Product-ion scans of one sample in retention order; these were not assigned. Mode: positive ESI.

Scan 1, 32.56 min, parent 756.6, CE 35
430.3 58
433.3 129
465.1 44
478.5 192
491.3 96
496.3 999
500.4 595
501.5 78
508.2 152
571.2 132
573.7 295
593.9 130
598.1 87
605.4 117
613.4 84
674.1 184
675.0 58
677.9 58
710.0 499
730.5 62
733.7 229
737.4 244
738.6 538

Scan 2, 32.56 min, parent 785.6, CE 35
293.2 151
328.9 125
377.9 137
387.2 53
477.3 112
496.4 148
497.1 267
502.5 154
503.6 81
504.4 67
505.6 501
520.4 535
521.9 226
523.3 236
541.5 170
548.1 999
553.2 539
600.4 289
615.2 189
622.7 322
644.5 68
653.2 25
654.5 414
711.8 184
738.7 274
769.4 126

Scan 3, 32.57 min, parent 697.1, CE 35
260.1 75
271.1 22
299.1 21
330.2 131
335.1 25
345.1 999
353.0 139
516.5 26

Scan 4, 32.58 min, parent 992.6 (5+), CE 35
580.6 188
633.4 199
699.5 555
700.7 571
764.5 600
821.2 999
902.3 275
911.5 394
934.7 630
944.6 398
949.6 268
1048.1 638
1065.1 215
1104.8 836
1105.7 245
1107.1 934
1107.9 442
1114.4 206
1144.7 682
1145.6 200
1189.2 217
1207.6 353
1236.0 375
1273.9 602
1376.3 365
1377.1 495
1416.3 214
1433.3 268

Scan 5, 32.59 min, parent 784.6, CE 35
266.3 24
282.2 75
387.5 64
453.1 54
459.9 77
482.4 62
502.4 373
504.3 999
506.6 92
519.9 247
520.8 186
522.5 303
554.0 106
558.7 86
573.3 214
598.1 100
599.7 253
601.5 274
623.4 66
642.5 99
643.4 394
670.0 231
671.2 116
689.1 35
751.8 72
766.7 276

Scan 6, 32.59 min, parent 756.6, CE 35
430.3 116
478.5 290
489.3 153
496.4 999
500.3 106
518.1 90
553.4 389
571.5 129
584.9 129
599.7 278
609.2 810
614.3 46
697.0 181
710.1 315
732.7 91
736.3 438
741.9 190
747.4 181

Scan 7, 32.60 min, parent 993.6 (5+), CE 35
700.6 490
756.1 276
764.4 391
765.1 643
821.2 475
822.1 299
849.9 290
918.5 359
935.6 326
945.0 839
949.8 429
1048.4 785
1049.3 681
1064.7 289
1065.5 271
1104.9 999
1105.8 967
1107.3 558
1108.1 470
1188.0 301
1189.3 376
1208.3 275
1236.2 551
1237.2 281
1274.1 360
1274.9 441
1376.9 682
1377.8 370

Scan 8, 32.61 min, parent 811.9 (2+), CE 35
308.2 27
666.1 71
667.0 150
680.6 574
681.4 125
722.7 50
723.3 123
724.0 29
727.9 22
728.6 36
736.7 325
737.4 999
788.9 260
793.7 26
794.3 139
802.4 24
995.2 25
996.3 21
1065.5 23
1066.5 49
1067.4 54
1164.5 68
1165.5 108
1166.5 180
1167.7 30
1221.8 48
1222.6 42
1223.5 72

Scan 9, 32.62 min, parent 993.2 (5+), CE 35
700.5 523
737.0 252
756.0 154
764.6 483
821.1 328
877.8 173
911.5 220
918.0 210
934.8 272
944.9 461
948.9 196
949.7 336
1048.0 446
1048.8 620
1064.9 383
1065.7 127
1104.9 999
1105.6 254
1107.3 682
1114.4 182
1145.0 296
1187.7 139
1188.7 150
1207.7 330
1235.9 288
1236.7 241
1274.0 680
1376.7 481

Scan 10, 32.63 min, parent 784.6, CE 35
426.3 55
445.8 76
453.1 205
454.2 189
491.5 59
498.5 103
501.4 279
502.3 362
504.4 844
520.3 703
534.8 243
553.4 999
555.3 44
590.1 103
599.6 422
601.3 173
615.4 202
622.5 180
646.1 740
721.1 108
738.2 319
744.0 62
752.4 327
754.2 107
756.0 82
756.6 81

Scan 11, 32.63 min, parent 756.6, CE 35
379.3 115
419.4 163
451.4 106
478.3 814
492.4 111
496.2 422
500.4 999
501.3 197
518.5 228
520.5 62
560.2 128
565.2 34
571.3 71
573.5 200
594.3 140
614.1 141
615.3 92
637.1 21
639.4 236
640.1 256
645.1 119
678.2 288
693.1 187
710.0 81
712.0 103
720.5 112
726.3 167
738.2 40

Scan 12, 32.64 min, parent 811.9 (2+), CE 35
308.2 32
666.1 85
666.9 167
680.1 227
680.9 468
722.7 54
723.4 101
724.1 21
728.4 82
736.7 408
737.4 999
780.7 22
788.8 173
789.5 46
794.1 129
802.3 22
996.6 24
1065.6 30
1066.5 66
1067.4 56
1164.6 61
1165.6 113
1166.6 131
1167.6 28
1221.7 25
1222.7 56
1223.6 76

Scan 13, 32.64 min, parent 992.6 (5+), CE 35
438.6 285
520.7 343
714.4 295
751.2 157
764.3 835
805.2 287
806.3 264
849.3 999
945.4 333
956.5 165
964.7 135
1104.6 986
1107.0 165
1107.7 308
1207.3 97
1273.5 988
1640.4 97

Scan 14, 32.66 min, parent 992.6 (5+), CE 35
700.6 365
764.5 260
820.8 154
830.9 150
911.5 137
912.3 159
918.4 270
934.7 165
935.5 162
944.6 288
949.3 408
1048.2 453
1048.9 278
1064.7 367
1104.8 999
1105.7 328
1107.1 126
1107.8 163
1145.2 335
1182.5 118
1187.9 140
1188.9 155
1207.4 235
1236.0 410
1273.7 141
1274.4 354
1376.6 298
1377.3 185

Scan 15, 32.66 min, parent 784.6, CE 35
263.3 131
345.1 139
398.5 49
493.6 162
502.3 999
503.2 57
504.3 317
520.6 286
522.4 229
577.4 173
597.6 65
599.7 174
608.9 156
623.5 205
643.9 61
660.8 65
737.5 58
738.3 347
766.3 464

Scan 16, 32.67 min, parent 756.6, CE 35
226.3 63
441.4 145
453.0 246
464.3 145
478.5 74
492.3 38
496.3 591
500.4 999
512.4 243
517.9 45
520.8 327
551.8 181
554.2 551
573.4 148
580.2 56
600.6 175
605.8 35
609.5 243
649.9 127
677.8 320
693.4 131
738.0 228

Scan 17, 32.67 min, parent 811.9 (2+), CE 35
308.3 23
666.0 76
666.8 80
667.5 23
672.0 29
680.0 111
680.7 519
681.4 75
723.2 187
724.1 26
728.5 79
736.8 353
737.5 999
789.0 240
794.1 91
795.0 29
802.3 25
995.4 22
1066.5 53
1067.6 73
1164.4 33
1165.5 98
1166.5 177
1167.6 26
1221.6 23
1222.5 33
1223.5 84

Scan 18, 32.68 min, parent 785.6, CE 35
229.4 78
243.1 52
331.1 38
350.5 64
413.1 188
431.5 83
446.1 128
454.5 231
502.2 226
504.2 131
505.4 175
520.3 242
521.5 337
522.5 121
523.2 151
548.0 350
553.3 999
557.4 53
600.8 63
623.2 190
644.5 77
687.0 42
705.3 91
726.6 156
735.1 177
739.4 74
748.6 130
767.4 116

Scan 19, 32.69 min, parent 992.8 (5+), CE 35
700.6 231
722.2 81
755.7 162
764.3 254
765.1 72
820.9 235
911.8 73
918.1 96
934.3 73
935.4 238
944.6 82
949.0 143
950.1 223
1048.0 357
1048.8 162
1065.2 248
1104.9 999
1105.8 378
1107.2 331
1135.8 257
1145.2 208
1181.9 74
1187.8 130
1206.9 71
1207.7 89
1236.0 231
1274.6 142
1376.8 175

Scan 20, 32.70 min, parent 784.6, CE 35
261.4 199
295.3 75
442.9 406
445.6 153
454.2 226
455.5 168
500.4 172
501.4 85
502.3 999
504.4 780
520.3 660
522.7 359
553.7 561
599.4 154
601.3 478
622.6 278
636.0 212
671.0 71
708.3 110
738.2 517
739.1 159
743.3 124
751.3 216
766.3 368

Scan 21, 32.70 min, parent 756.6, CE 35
317.4 29
424.4 148
444.2 180
478.5 696
491.4 165
496.4 999
500.2 634
517.2 45
518.1 139
584.6 178
587.5 70
591.4 265
597.5 33
601.6 385
615.5 27
640.3 203
642.9 127
690.2 215
693.3 45
710.1 51
724.4 276

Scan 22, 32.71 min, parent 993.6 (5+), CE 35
700.7 509
701.5 252
764.7 578
765.5 307
820.9 241
821.6 412
893.0 283
912.1 285
918.3 284
934.8 282
935.6 278
945.2 440
949.4 560
950.2 275
1048.0 251
1048.8 898
1064.9 255
1065.7 367
1104.8 794
1105.7 999
1107.6 834
1145.9 245
1189.4 250
1236.2 544
1274.0 458
1275.0 595
1376.5 247
1377.4 627

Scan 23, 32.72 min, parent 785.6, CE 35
260.5 150
310.1 183
317.3 165
319.2 160
391.3 118
453.4 124
454.8 156
455.5 58
502.2 163
503.5 999
504.9 494
520.4 324
522.2 322
523.6 233
549.0 590
600.6 278
610.3 114
616.6 132
623.2 487
667.8 160
683.8 279
735.0 174
741.4 63
767.0 659

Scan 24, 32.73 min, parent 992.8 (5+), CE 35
699.2 159
700.6 479
764.6 547
821.2 614
830.6 187
849.6 189
911.6 272
918.0 313
934.8 201
944.7 359
949.4 419
1048.1 548
1048.8 572
1064.4 136
1065.2 382
1104.5 529
1105.3 999
1107.0 377
1107.8 351
1145.0 345
1187.6 169
1189.2 208
1207.3 273
1236.2 323
1274.0 347
1274.7 224
1367.0 135
1376.9 611

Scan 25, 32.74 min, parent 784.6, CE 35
293.0 89
443.4 151
448.6 256
453.0 472
478.3 196
502.4 821
504.4 999
520.4 429
522.3 664
534.5 121
571.5 107
587.0 66
593.1 58
599.4 135
601.3 202
621.7 396
622.8 272
637.5 79
642.8 58
713.4 192
749.0 150
754.2 255

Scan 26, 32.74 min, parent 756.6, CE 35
261.3 242
314.4 36
361.0 122
384.4 205
476.7 137
478.2 46
492.3 212
496.5 282
500.5 736
520.4 184
523.3 86
530.3 76
576.3 246
581.6 170
584.3 385
609.2 97
624.9 192
636.4 206
642.9 390
646.2 147
648.8 73
703.0 80
710.1 214
738.2 999
739.2 105

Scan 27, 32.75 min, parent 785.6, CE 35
272.8 242
489.9 395
502.2 53
503.5 173
504.4 139
507.5 622
520.5 415
521.2 255
522.4 126
523.5 132
548.4 999
573.3 280
577.0 408
590.3 275
600.4 722
602.2 451
623.3 590
629.4 243
687.1 342
693.0 500
703.1 85
719.1 121
725.2 338
734.5 420
737.4 53
757.3 213
767.2 302

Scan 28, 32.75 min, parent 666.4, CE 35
329.0 434
343.3 158
345.2 557
415.2 245
435.9 290
463.2 325
469.0 141
477.7 999
503.7 62
530.2 288
566.2 135
621.2 230
622.5 351
628.8 757
631.5 62
633.4 318
635.9 388
639.3 221
649.0 120
649.6 399

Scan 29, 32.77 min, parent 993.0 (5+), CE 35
633.4 187
700.2 205
756.1 353
764.3 301
821.2 447
831.1 163
892.5 222
911.6 185
918.2 214
935.0 421
945.3 233
949.2 298
1048.1 999
1048.9 215
1065.0 282
1104.4 243
1105.0 702
1107.1 731
1107.8 162
1182.8 192
1187.7 218
1188.4 337
1207.5 251
1236.0 432
1274.0 340
1274.7 243
1376.6 483
1377.3 194

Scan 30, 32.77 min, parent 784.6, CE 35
274.9 158
282.3 86
375.6 111
454.1 82
498.4 173
502.3 999
503.9 257
522.1 54
550.3 48
553.4 433
571.3 48
587.5 185
599.3 34
601.7 42
606.4 131
622.5 257
626.1 94
663.3 51
686.2 92
737.9 79
752.3 205
754.5 79
766.2 373

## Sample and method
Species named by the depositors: Spinacia oleracea
MS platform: LTQ-FT (Thermo Fisher Scientific)
Run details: organism: Spinacia oleracea; cultivar: Wasesaradaakari; tissue: leaf
Dataset: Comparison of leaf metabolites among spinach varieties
